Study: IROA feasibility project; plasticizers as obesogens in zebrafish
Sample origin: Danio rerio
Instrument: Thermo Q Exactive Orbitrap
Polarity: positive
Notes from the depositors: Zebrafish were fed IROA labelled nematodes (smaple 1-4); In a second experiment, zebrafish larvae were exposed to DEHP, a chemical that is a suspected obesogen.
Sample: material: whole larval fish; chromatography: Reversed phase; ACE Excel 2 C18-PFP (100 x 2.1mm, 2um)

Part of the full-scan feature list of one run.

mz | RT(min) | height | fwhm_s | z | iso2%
144.992 | 0.59 | 3.4e5 | 3 | 1 | -
107.960 | 0.59 | 3.3e5 | 2 | 1 | 60
279.910 | 0.59 | 3.1e5 | 2 | - | -
281.942 | 0.59 | 2.9e5 | 2 | 1 | 75
106.004 | 0.59 | 2.9e5 | 2 | - | -
88.525 | 0.59 | 2.7e5 | 3 | - | -
127.002 | 0.59 | 2.5e5 | 2 | - | -
74.531 | 0.59 | 2.5e5 | 2 | - | -
195.025 | 0.59 | 2.5e5 | 3 | - | -
232.928 | 0.59 | 2.4e5 | 2 | - | -
108.536 | 0.59 | 2.3e5 | 3 | - | -
234.960 | 0.59 | 2.2e5 | 2 | - | -
130.492 | 0.59 | 2.2e5 | 2 | - | -
195.926 | 0.59 | 2.1e5 | 2 | - | -
255.943 | 0.59 | 1.9e5 | 2 | - | -
172.008 | 0.59 | 1.9e5 | 3 | - | -
139.527 | 0.59 | 1.8e5 | 2 | - | -
101.025 | 0.59 | 1.8e5 | 2 | - | -
88.521 | 0.59 | 1.8e5 | 3 | - | -
281.906 | 0.59 | 1.7e5 | 2 | - | -
283.905 | 0.59 | 1.6e5 | 1 | - | -
146.975 | 0.59 | 1.5e5 | 2 | - | -
134.992 | 0.59 | 1.4e5 | 2 | - | -
124.500 | 0.59 | 1.4e5 | 2 | - | -
72.009 | 0.59 | 1.4e5 | 2 | - | -
70.979 | 0.59 | 1.3e5 | 2 | - | -
170.040 | 0.59 | 1.3e5 | 3 | - | -
123.013 | 0.59 | 1.2e5 | 2 | - | -
201.928 | 0.59 | 1.2e5 | 2 | - | -
190.002 | 0.59 | 1.1e5 | 2 | - | -
79.516 | 0.59 | 1.1e5 | 2 | - | -
80.016 | 0.59 | 1.1e5 | 2 | - | -
147.973 | 0.59 | 1.1e5 | 2 | - | -
195.968 | 0.59 | 1.0e5 | 30 | - | -
140.002 | 0.59 | 1.0e5 | 2 | - | -
131.481 | 0.59 | 9.5e4 | 2 | - | -
86.026 | 0.59 | 9.3e4 | 2 | - | -
163.045 | 0.59 | 8.9e4 | 3 | - | -
115.495 | 0.59 | 8.4e4 | 2 | - | -
261.005 | 0.59 | 7.7e4 | 2 | - | -
235.962 | 0.59 | 7.2e4 | 1 | - | -
96.526 | 0.59 | 7.1e4 | 4 | - | -
84.034 | 0.59 | 6.7e4 | 2 | - | -
242.879 | 0.59 | 6.6e4 | 2 | - | -
308.954 | 0.59 | 6.4e4 | 1 | - | -
238.952 | 0.59 | 6.3e4 | 2 | - | -
102.518 | 0.59 | 6.0e4 | 4 | - | -
91.524 | 0.59 | 3.7e5 | 2 | - | -
114.987 | 0.59 | 3.1e5 | 2 | 1 | -
97.534 | 0.59 | 2.9e5 | 3 | - | -
100.029 | 0.59 | 2.7e5 | 3 | - | -
107.001 | 0.59 | 2.6e5 | 2 | - | -
139.497 | 0.59 | 2.4e5 | 2 | - | -
142.989 | 0.59 | 2.3e5 | 2 | - | -
98.470 | 0.59 | 2.2e5 | 2 | - | -
147.025 | 0.59 | 2.0e5 | 3 | - | -
118.484 | 0.59 | 1.9e5 | 2 | - | -
92.043 | 0.59 | 1.8e5 | 2 | - | -
146.508 | 0.59 | 1.7e5 | 2 | - | -
107.476 | 0.59 | 1.6e5 | 2 | - | -
285.939 | 0.59 | 1.5e5 | 2 | - | -
211.002 | 0.59 | 1.4e5 | 3 | - | -
126.998 | 0.59 | 1.3e5 | 3 | - | -
108.926 | 0.59 | 1.1e5 | 2 | - | -
138.986 | 0.59 | 1.1e5 | 3 | - | -
223.928 | 0.59 | 9.8e4 | 2 | - | -
110.923 | 0.59 | 8.5e4 | 2 | - | -
171.006 | 0.59 | 8.3e4 | 2 | - | -
240.880 | 0.59 | 7.5e4 | 2 | - | -
127.489 | 0.59 | 7.2e4 | 2 | - | -
108.479 | 0.59 | 6.9e4 | 2 | - | -
192.940 | 0.59 | 6.7e4 | 2 | - | -
257.933 | 0.59 | 6.6e4 | 2 | - | -
225.986 | 0.59 | 6.3e4 | 1 | - | -
123.483 | 0.59 | 6.0e4 | 2 | - | -
146.500 | 0.59 | 5.6e4 | 2 | - | -
185.974 | 0.59 | 5.5e4 | 2 | - | -
154.972 | 0.59 | 5.2e4 | 2 | - | -
156.979 | 0.59 | 4.9e4 | 2 | - | -
182.902 | 0.60 | 3.2e5 | 2 | - | -
71.029 | 0.60 | 2.6e5 | 2 | - | -
99.003 | 0.60 | 2.4e5 | 2 | - | -
70.514 | 0.60 | 2.3e5 | 2 | - | -
102.535 | 0.60 | 2.3e5 | 3 | - | -
198.928 | 0.60 | 2.2e5 | 2 | - | -
169.975 | 0.60 | 2.1e5 | 3 | - | -
97.991 | 0.60 | 1.9e5 | 3 | - | -
109.479 | 0.60 | 1.6e5 | 2 | - | -
94.521 | 0.60 | 1.2e5 | 3 | - | -
154.497 | 0.60 | 1.1e5 | 2 | - | -
210.950 | 0.60 | 1.1e5 | 2 | - | -
108.978 | 0.60 | 1.0e5 | 1 | - | -
133.976 | 0.60 | 9.2e4 | 2 | - | -
141.921 | 0.60 | 8.5e4 | 3 | - | -
100.529 | 0.60 | 8.3e4 | 3 | - | -
297.920 | 0.60 | 8.3e4 | 2 | - | -
151.994 | 0.60 | 7.5e4 | 2 | - | -
273.954 | 0.60 | 7.5e4 | 2 | - | -
123.008 | 0.60 | 7.3e4 | 1 | - | -
271.915 | 0.60 | 7.3e4 | 2 | - | -
224.990 | 0.60 | 6.9e4 | 2 | - | -
132.489 | 0.60 | 6.8e4 | 2 | - | -
126.936 | 0.60 | 5.7e4 | 1 | - | -
104.523 | 0.60 | 5.2e4 | 2 | - | -
197.926 | 0.60 | 3.5e5 | 3 | - | -
187.986 | 0.60 | 1.6e5 | 4 | - | -
89.465 | 0.60 | 1.5e5 | 2 | - | -
117.983 | 0.60 | 1.4e5 | 2 | - | -
117.484 | 0.60 | 1.2e5 | 2 | - | -
182.947 | 0.60 | 9.3e4 | 3 | - | -
176.022 | 0.60 | 8.8e4 | 2 | - | -
258.890 | 0.60 | 7.4e4 | 2 | - | -
175.026 | 0.60 | 6.6e4 | 2 | - | -
146.980 | 0.60 | 6.4e4 | 2 | - | -
119.485 | 0.60 | 6.4e4 | 1 | - | -
103.526 | 0.60 | 5.3e4 | 1 | - | -
80.988 | 0.60 | 5.2e4 | 2 | - | -
196.927 | 0.60 | 2.1e5 | 3 | - | -
254.984 | 0.60 | 1.6e5 | 1 | - | -
256.981 | 0.60 | 1.3e5 | 1 | - | -
258.979 | 0.60 | 1.0e5 | 2 | - | -
117.990 | 0.60 | 8.7e4 | 3 | - | -
126.983 | 0.60 | 8.2e4 | 3 | - | -
104.030 | 0.60 | 7.7e4 | 1 | - | -
116.966 | 0.60 | 6.5e4 | 23 | - | -
166.480 | 0.60 | 6.1e4 | 2 | - | -
126.489 | 0.60 | 5.8e4 | 2 | - | -
102.509 | 0.60 | 4.9e4 | 2 | - | -
97.526 | 0.60 | 4.8e4 | 3 | - | -
203.034 | 0.61 | 7.6e4 | 3 | - | -
240.952 | 0.61 | 7.6e4 | 2 | - | -
177.957 | 0.61 | 1.5e5 | 4 | - | -
98.984 | 0.62 | 1.7e5 | 2 | - | -
167.977 | 0.62 | 5.0e4 | 3 | - | -
161.500 | 0.62 | 4.8e4 | 1 | - | -
163.084 | 0.62 | 6.2e4 | 2 | - | -
163.107 | 0.62 | 6.0e4 | 2 | - | -
170.505 | 0.62 | 5.7e4 | 1 | - | -
201.993 | 0.63 | 3.5e5 | 2 | 1 | -
129.102 | 0.63 | 2.4e5 | 2 | - | -
84.081 | 0.63 | 2.3e5 | 2 | 1 | -
173.997 | 0.63 | 1.7e5 | 2 | - | -
70.065 | 0.63 | 7.2e4 | 2 | - | -
134.094 | 0.63 | 6.0e4 | 1 | - | -
215.087 | 0.63 | 5.5e4 | 1 | - | -
217.049 | 0.63 | 4.9e4 | 2 | - | -
178.977 | 0.63 | 4.8e4 | 1 | - | -
148.110 | 0.63 | 1.9e5 | 2 | - | -
231.065 | 0.63 | 1.6e5 | 1 | - | -
204.956 | 0.63 | 7.2e4 | 1 | - | -
253.047 | 0.63 | 6.6e4 | 1 | - | -
124.037 | 0.63 | 5.2e4 | 4 | - | -
152.947 | 0.64 | 3.6e5 | 2 | - | -
170.957 | 0.64 | 1.1e5 | 3 | - | -
157.045 | 0.64 | 7.5e4 | 3 | - | -
200.958 | 0.64 | 5.4e4 | 2 | - | -
80.948 | 0.64 | 5.3e4 | 2 | - | -
177.061 | 0.64 | 3.2e5 | 1 | - | -
220.935 | 0.64 | 2.9e5 | 2 | - | -
171.053 | 0.64 | 2.2e5 | 2 | - | -
327.051 | 0.64 | 2.0e5 | 1 | - | -
288.921 | 0.64 | 1.7e5 | 2 | - | -
158.040 | 0.64 | 9.5e4 | 3 | - | -
430.914 | 0.64 | 8.6e4 | 1 | - | -
411.011 | 0.64 | 7.7e4 | 1 | - | -
245.048 | 0.64 | 7.4e4 | 1 | - | -
329.009 | 0.64 | 7.3e4 | 1 | - | -
356.908 | 0.64 | 7.2e4 | 2 | - | -
440.870 | 0.64 | 5.1e4 | 2 | - | -
546.988 | 0.64 | 5.0e4 | 1 | - | -
446.886 | 0.64 | 2.6e5 | 2 | 1 | -
343.024 | 0.64 | 2.6e5 | 2 | 1 | 8
294.938 | 0.64 | 2.5e5 | 2 | - | -
193.034 | 0.64 | 2.4e5 | 1 | - | -
304.896 | 0.64 | 2.2e5 | 2 | - | -
362.925 | 0.64 | 2.0e5 | 1 | - | -
358.999 | 0.64 | 1.5e5 | 2 | - | -
514.876 | 0.64 | 9.8e4 | 2 | - | -
134.966 | 0.64 | 9.4e4 | 2 | - | -
156.948 | 0.64 | 8.3e4 | 2 | - | -
372.883 | 0.64 | 7.7e4 | 2 | - | -
582.861 | 0.64 | 6.5e4 | 1 | - | -
261.021 | 0.64 | 6.5e4 | 1 | - | -
479.001 | 0.64 | 5.3e4 | 1 | - | -
494.972 | 0.64 | 5.1e4 | 1 | - | -
105.042 | 0.64 | 4.8e4 | 2 | - | -
462.861 | 0.65 | 4.0e5 | 1 | 1 | 15
478.833 | 0.65 | 3.4e5 | 1 | 1 | 27
223.024 | 0.65 | 2.3e5 | 2 | - | -
530.846 | 0.65 | 1.6e5 | 1 | - | -
614.809 | 0.65 | 1.0e5 | 1 | - | -
598.838 | 0.65 | 9.8e4 | 1 | - | -
291.012 | 0.65 | 8.3e4 | 2 | - | -
750.781 | 0.65 | 6.9e4 | 1 | - | -
682.800 | 0.65 | 6.8e4 | 1 | - | -
98.996 | 0.65 | 6.7e4 | 2 | - | -
232.896 | 0.65 | 6.2e4 | 2 | - | -
209.009 | 0.65 | 6.1e4 | 2 | - | -
666.822 | 0.65 | 6.0e4 | 1 | - | -
388.855 | 0.65 | 5.0e4 | 2 | - | -
228.909 | 0.65 | 4.9e4 | 1 | - | -
212.041 | 0.65 | 4.7e4 | 2 | - | -
342.861 | 0.65 | 4.0e5 | 1 | - | -
79.990 | 0.65 | 3.2e5 | 2 | - | -
494.810 | 0.65 | 1.9e5 | 1 | - | -
426.821 | 0.65 | 1.8e5 | 1 | - | -
546.824 | 0.65 | 1.6e5 | 1 | - | -
358.835 | 0.65 | 1.3e5 | 1 | - | -
236.908 | 0.65 | 1.2e5 | 2 | - | -
320.868 | 0.65 | 1.2e5 | 2 | - | -
172.922 | 0.65 | 1.1e5 | 2 | - | -
412.846 | 0.65 | 1.1e5 | 1 | - | -
292.845 | 0.65 | 1.1e5 | 1 | - | -
150.940 | 0.65 | 1.0e5 | 2 | - | -
562.794 | 0.65 | 9.7e4 | 1 | - | -
190.059 | 0.65 | 9.1e4 | 2 | - | -
344.857 | 0.65 | 8.5e4 | 1 | - | -
126.920 | 0.65 | 7.0e4 | 1 | - | -
496.804 | 0.65 | 6.6e4 | 1 | - | -
96.922 | 0.65 | 6.5e4 | 3 | - | -
252.881 | 0.65 | 6.1e4 | 2 | - | -
428.819 | 0.65 | 5.8e4 | 1 | - | -
630.784 | 0.65 | 5.4e4 | 1 | - | -
510.784 | 0.65 | 5.3e4 | 1 | - | -
336.842 | 0.65 | 5.0e4 | 2 | - | -
248.870 | 0.65 | 4.9e4 | 2 | - | -
112.895 | 0.66 | 1.9e5 | 2 | - | -
98.000 | 0.66 | 1.5e5 | 2 | - | -
261.051 | 0.66 | 6.9e4 | 2 | - | -
114.893 | 0.66 | 6.6e4 | 2 | - | -
188.896 | 0.66 | 6.1e4 | 2 | - | -
166.914 | 0.66 | 6.0e4 | 2 | - | -
435.952 | 0.66 | 5.8e4 | 1 | - | -
84.911 | 0.66 | 4.9e4 | 2 | - | -
284.001 | 0.66 | 2.4e5 | 1 | - | -
351.988 | 0.66 | 2.2e5 | 1 | - | -
367.963 | 0.66 | 1.9e5 | 1 | - | -
299.975 | 0.66 | 1.8e5 | 1 | - | -
268.027 | 0.66 | 1.5e5 | 1 | - | -
336.013 | 0.66 | 9.5e4 | 1 | - | -
419.975 | 0.66 | 6.0e4 | 1 | - | -
383.936 | 0.66 | 5.4e4 | 1 | - | -
135.977 | 0.66 | 2.9e5 | 1 | - | -
120.003 | 0.66 | 2.6e5 | 1 | - | -
151.951 | 0.66 | 2.6e5 | 1 | - | -
240.029 | 0.66 | 1.2e5 | 1 | - | -
180.894 | 0.66 | 9.4e4 | 2 | - | -
287.924 | 0.66 | 9.2e4 | 1 | - | -
271.951 | 0.66 | 8.6e4 | 1 | - | -
233.987 | 0.66 | 6.9e4 | 1 | - | -
196.868 | 0.66 | 5.5e4 | 1 | - | -
277.077 | 0.66 | 5.1e4 | 1 | - | -
165.987 | 0.67 | 3.0e5 | 1 | - | -
150.014 | 0.67 | 2.8e5 | 1 | - | -
181.961 | 0.67 | 2.3e5 | 1 | - | -
180.903 | 0.67 | 2.2e5 | 1 | - | -
251.030 | 0.67 | 1.9e5 | 1 | - | -
196.877 | 0.67 | 1.7e5 | 1 | - | -
201.964 | 0.67 | 1.2e5 | 1 | - | -
185.990 | 0.67 | 1.1e5 | 1 | - | -
199.084 | 0.67 | 9.4e4 | 1 | - | -
164.929 | 0.67 | 9.0e4 | 1 | - | -
142.939 | 0.67 | 8.2e4 | 1 | - | -
293.050 | 0.67 | 5.2e4 | 1 | - | -
235.057 | 0.67 | 3.6e5 | 1 | - | -
179.982 | 0.67 | 3.0e5 | 2 | - | -
219.082 | 0.67 | 1.3e5 | 1 | - | -
219.026 | 0.67 | 1.0e5 | 1 | - | -
224.057 | 0.67 | 9.6e4 | 1 | - | -
190.002 | 0.67 | 7.0e4 | 3 | - | -
144.006 | 0.67 | 6.9e4 | 1 | - | -
159.992 | 0.67 | 5.2e4 | 1 | - | -
151.555 | 0.67 | 4.1e5 | 2 | 2 | -
142.550 | 0.67 | 3.9e5 | 2 | - | -
323.074 | 0.67 | 2.8e5 | 2 | 1 | -
208.083 | 0.67 | 2.1e5 | 2 | - | -
154.058 | 0.67 | 2.0e5 | 2 | - | -
298.992 | 0.67 | 1.4e5 | 2 | - | -
271.059 | 0.67 | 8.4e4 | 2 | - | -
129.014 | 0.67 | 8.1e4 | 2 | - | -
159.112 | 0.67 | 6.3e4 | 4 | - | -
278.880 | 0.67 | 5.8e4 | 1 | - | -
151.052 | 0.67 | 5.1e4 | 1 | - | -
175.471 | 0.67 | 4.9e4 | 1 | - | -
132.071 | 0.68 | 3.0e5 | 2 | - | -
283.018 | 0.68 | 2.3e5 | 2 | - | -
223.074 | 0.68 | 2.1e5 | 2 | - | -
82.052 | 0.68 | 1.7e5 | 2 | - | -
171.017 | 0.68 | 1.6e5 | 2 | - | -
163.063 | 0.68 | 1.2e5 | 2 | - | -
182.533 | 0.68 | 1.1e5 | 1 | - | -
130.098 | 0.68 | 9.7e4 | 2 | - | -
79.520 | 0.68 | 8.6e4 | 2 | - | -
136.940 | 0.68 | 8.3e4 | 1 | - | -
131.064 | 0.68 | 7.0e4 | 2 | - | -
180.030 | 0.68 | 7.0e4 | 1 | - | -
210.932 | 0.68 | 6.6e4 | 2 | - | -
295.078 | 0.68 | 6.4e4 | 2 | - | -
81.044 | 0.68 | 5.8e4 | 2 | - | -
181.070 | 0.68 | 5.5e4 | 2 | - | -
133.544 | 0.68 | 5.2e4 | 2 | - | -
70.013 | 0.68 | 2.9e5 | 3 | - | -
169.097 | 0.68 | 2.4e5 | 2 | - | -
171.025 | 0.68 | 2.2e5 | 1 | - | -
273.047 | 0.68 | 1.9e5 | 2 | - | -
128.006 | 0.68 | 1.6e5 | 2 | - | -
70.065 | 0.68 | 1.6e5 | 2 | - | -
172.952 | 0.68 | 1.4e5 | 2 | - | -
234.956 | 0.68 | 9.3e4 | 2 | - | -
336.069 | 0.68 | 9.3e4 | 1 | - | -
257.124 | 0.68 | 8.6e4 | 1 | - | -
151.087 | 0.68 | 8.0e4 | 2 | - | -
323.032 | 0.68 | 7.8e4 | 1 | - | -
129.576 | 0.68 | 7.6e4 | 2 | - | -
113.053 | 0.68 | 7.4e4 | 2 | - | -
241.030 | 0.68 | 7.1e4 | 2 | - | -
283.045 | 0.68 | 5.8e4 | 1 | - | -
239.935 | 0.68 | 5.8e4 | 2 | - | -
112.087 | 0.68 | 5.7e4 | 2 | - | -
111.012 | 0.68 | 5.6e4 | 1 | - | -
186.102 | 0.68 | 5.3e4 | 2 | - | -
145.487 | 0.68 | 5.1e4 | 2 | - | -
185.960 | 0.68 | 5.1e4 | 2 | - | -
366.961 | 0.68 | 4.9e4 | 2 | - | -
116.498 | 0.68 | 4.8e4 | 1 | - | -
271.103 | 0.68 | 4.7e4 | 1 | - | -
154.941 | 0.69 | 3.5e5 | 4 | - | -
136.931 | 0.69 | 3.4e5 | 3 | - | -
163.977 | 0.69 | 2.9e5 | 2 | - | -
87.055 | 0.69 | 2.6e5 | 2 | - | -
262.140 | 0.69 | 1.9e5 | 1 | - | -
366.080 | 0.69 | 1.5e5 | 1 | - | -
332.884 | 0.69 | 1.5e5 | 2 | - | -
86.065 | 0.69 | 1.4e5 | 2 | - | -
234.907 | 0.69 | 1.1e5 | 2 | - | -
218.984 | 0.69 | 1.1e5 | 4 | - | -
158.092 | 0.69 | 1.0e5 | 2 | - | -
187.118 | 0.69 | 1.0e5 | 1 | - | -
107.047 | 0.69 | 9.5e4 | 1 | - | -
284.078 | 0.69 | 9.2e4 | 2 | - | -
197.988 | 0.69 | 8.9e4 | 2 | - | -
211.940 | 0.69 | 8.4e4 | 2 | - | -
107.493 | 0.69 | 8.4e4 | 2 | - | -
279.047 | 0.69 | 8.3e4 | 2 | - | -
241.974 | 0.69 | 8.0e4 | 2 | - | -
270.928 | 0.69 | 6.5e4 | 2 | - | -
85.059 | 0.69 | 6.2e4 | 3 | - | -
314.904 | 0.69 | 5.9e4 | 1 | - | -
518.983 | 0.69 | 5.2e4 | 1 | - | -
174.016 | 0.69 | 5.1e4 | 1 | - | -
155.043 | 0.69 | 3.8e5 | 2 | - | -
121.012 | 0.69 | 2.6e5 | 3 | - | -
275.934 | 0.69 | 2.4e5 | 2 | - | -
252.917 | 0.69 | 2.3e5 | 2 | - | -
113.107 | 0.69 | 1.4e5 | 3 | - | -
112.006 | 0.69 | 1.3e5 | 4 | - | -
207.005 | 0.69 | 1.2e5 | 2 | - | -
149.487 | 0.69 | 1.1e5 | 2 | - | -
430.860 | 0.69 | 1.1e5 | 1 | - | -
236.927 | 0.69 | 1.1e5 | 2 | - | -
147.476 | 0.69 | 9.0e4 | 1 | - | -
278.063 | 0.69 | 7.4e4 | 1 | - | -
203.128 | 0.69 | 7.3e4 | 2 | - | -
339.950 | 0.69 | 6.7e4 | 2 | - | -
213.978 | 0.69 | 6.5e4 | 2 | - | -
132.520 | 0.69 | 6.2e4 | 3 | - | -
269.975 | 0.69 | 6.1e4 | 2 | - | -
295.904 | 0.69 | 6.1e4 | 2 | - | -
169.986 | 0.69 | 5.8e4 | 2 | - | -
437.927 | 0.69 | 5.7e4 | 1 | - | -
348.856 | 0.69 | 5.5e4 | 1 | - | -
267.041 | 0.69 | 5.4e4 | 1 | - | -
231.065 | 0.69 | 3.4e5 | 1 | - | -
116.011 | 0.69 | 3.2e5 | 2 | - | -
201.054 | 0.69 | 2.5e5 | 1 | - | -
109.029 | 0.69 | 1.8e5 | 3 | - | -
294.905 | 0.69 | 1.8e5 | 3 | - | -
243.025 | 0.69 | 1.8e5 | 2 | - | -
120.077 | 0.69 | 1.5e5 | 2 | - | -
223.963 | 0.69 | 1.3e5 | 3 | - | -
176.962 | 0.69 | 1.3e5 | 1 | - | -
195.003 | 0.69 | 9.8e4 | 2 | - | -
291.907 | 0.69 | 9.2e4 | 2 | - | -
200.947 | 0.69 | 9.1e4 | 3 | - | -
359.921 | 0.69 | 7.1e4 | 2 | - | -
158.021 | 0.69 | 6.8e4 | 2 | - | -
150.000 | 0.69 | 5.6e4 | 1 | - | -
457.899 | 0.69 | 5.4e4 | 1 | - | -
407.918 | 0.69 | 5.3e4 | 2 | - | -
293.944 | 0.69 | 5.0e4 | 1 | - | -
74.023 | 0.70 | 2.5e5 | 3 | - | -
216.062 | 0.70 | 2.4e5 | 2 | - | -
140.011 | 0.70 | 2.0e5 | 2 | - | -
259.059 | 0.70 | 1.9e5 | 2 | - | -
223.998 | 0.70 | 1.9e5 | 2 | - | -
251.035 | 0.70 | 1.7e5 | 1 | - | -
116.995 | 0.70 | 1.1e5 | 2 | - | -
190.082 | 0.70 | 1.1e5 | 4 | - | -
84.064 | 0.70 | 8.9e4 | 13 | - | -
329.942 | 0.70 | 8.8e4 | 2 | - | -
